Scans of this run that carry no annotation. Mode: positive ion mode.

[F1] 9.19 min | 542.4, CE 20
86.1:16 132.1:100 133.1:8 542.4:13

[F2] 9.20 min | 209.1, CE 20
72.1:82 74.0:20 88.1:28 90.1:92 94.1:29 118.1:23 120.0:25 123.0:100 136.1:29 146.1:23 168.1:50 174.1:11

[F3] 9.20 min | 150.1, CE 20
74.0:34 74.1:11 84.0:7 85.0:4 87.0:17 102.1:37 104.1:100 105.1:5 133.0:41 134.0:4 150.1:6

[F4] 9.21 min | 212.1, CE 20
72.1:19 86.1:3 88.1:6 90.1:23 123.0:21 168.1:9 212.1:100

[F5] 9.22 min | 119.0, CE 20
70.1:38 71.1:80 77.0:22 91.1:39 93.1:16 103.1:100 105.0:32

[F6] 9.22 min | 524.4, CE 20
86.1:2 104.1:46 105.1:3 116.1:3 132.1:3 184.1:51 185.1:4 506.4:5 522.4:14 524.4:100

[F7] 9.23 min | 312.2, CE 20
86.1:57 87.1:3 132.1:100 133.1:7

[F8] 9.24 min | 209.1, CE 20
72.1:62 74.0:32 88.1:13 90.1:95 94.1:78 118.1:42 120.0:34 123.0:100 132.0:10 136.1:36 146.1:53 150.1:15 168.1:41 174.1:17 192.1:14

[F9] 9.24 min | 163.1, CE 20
79.1:3 93.1:4 103.1:27 107.1:3 120.1:100

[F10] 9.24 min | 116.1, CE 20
70.1:100 71.1:5 116.1:11

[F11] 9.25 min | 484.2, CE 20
70.1:5 104.1:51 116.1:100 117.1:6 132.1:6 482.4:59

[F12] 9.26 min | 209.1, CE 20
72.1:84 74.0:37 88.1:18 90.1:61 91.1:10 94.1:100 99.0:17 104.1:11 118.1:49 120.0:58 123.0:99 132.0:17 136.1:46 146.1:79 150.1:18 168.1:39 174.1:25 192.1:34

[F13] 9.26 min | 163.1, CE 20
93.1:3 103.1:27 107.1:4 120.1:100

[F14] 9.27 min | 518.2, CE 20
104.1:11 104.1:13 132.1:4 133.0:11 148.1:9 150.1:100 151.1:7 184.1:16 518.2:5

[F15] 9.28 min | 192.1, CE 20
86.1:100 87.1:7 132.1:45 146.1:5

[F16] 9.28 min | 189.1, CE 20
84.1:71 85.1:7 86.1:100 126.1:38 127.1:5 130.1:4 132.1:41 146.1:4 189.1:4

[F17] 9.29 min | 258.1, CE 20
84.1:10 86.1:22 104.1:100 125.0:18 130.1:51 132.1:8 184.1:14 258.1:15

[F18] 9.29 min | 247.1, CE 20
70.1:25 86.1:7 88.0:6 94.0:4 116.1:100 117.1:5 132.1:9

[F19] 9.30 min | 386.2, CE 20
86.1:23 132.1:100 209.1:20

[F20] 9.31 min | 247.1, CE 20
70.0:4 70.1:28 86.1:17 88.0:10 94.0:6 116.1:100 117.1:7 132.1:12 138.1:4 201.1:4

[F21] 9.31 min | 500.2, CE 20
86.1:19 104.1:9 130.1:12 132.1:100 133.1:7 184.1:10 185.1:3 497.4:14 498.4:12 500.2:9

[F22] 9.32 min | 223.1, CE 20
120.1:100

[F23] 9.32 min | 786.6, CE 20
184.1:100 185.1:9 783.6:5 784.6:48 786.6:89

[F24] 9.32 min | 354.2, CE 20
86.1:25 103.1:30 130.1:22 132.1:52 144.1:31 150.1:17 162.1:18 223.1:100 225.1:26

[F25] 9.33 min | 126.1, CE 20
84.1:100

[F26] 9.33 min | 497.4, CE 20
86.1:11 104.1:88 105.1:5 130.1:7 132.1:40 184.1:100 185.1:7 313.3:3 478.3:10 479.3:3 497.3:50

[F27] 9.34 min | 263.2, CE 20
86.1:87 87.1:6 132.1:100 133.1:6

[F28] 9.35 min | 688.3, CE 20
132.1:62 184.1:100 688.3:22

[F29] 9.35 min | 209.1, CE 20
72.1:19 74.0:31 88.1:5 90.1:20 91.1:7 92.1:4 94.1:100 95.1:6 99.0:16 104.1:6 118.1:42 119.1:3 120.0:50 123.0:23 132.0:12 136.1:44 137.1:4 146.1:55 147.1:7 150.1:11 163.1:5 164.1:4 168.1:10 174.1:14 192.1:23 193.1:5 209.1:3

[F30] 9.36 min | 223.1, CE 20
97.0:100

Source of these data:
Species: Homo sapiens
Mass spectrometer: Bruker Impact II QqTOF
Run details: method: HILIC; SeQuant ZIC-pHILIC Column; Bruker Impact II QqTOF; clinical group: compensated NAFLD-related cirrhosis; material: serum; chromatography: HILIC; SeQuant ZIC-pHILIC Column
Project: Cirrhosis-related metabolomics study
Repository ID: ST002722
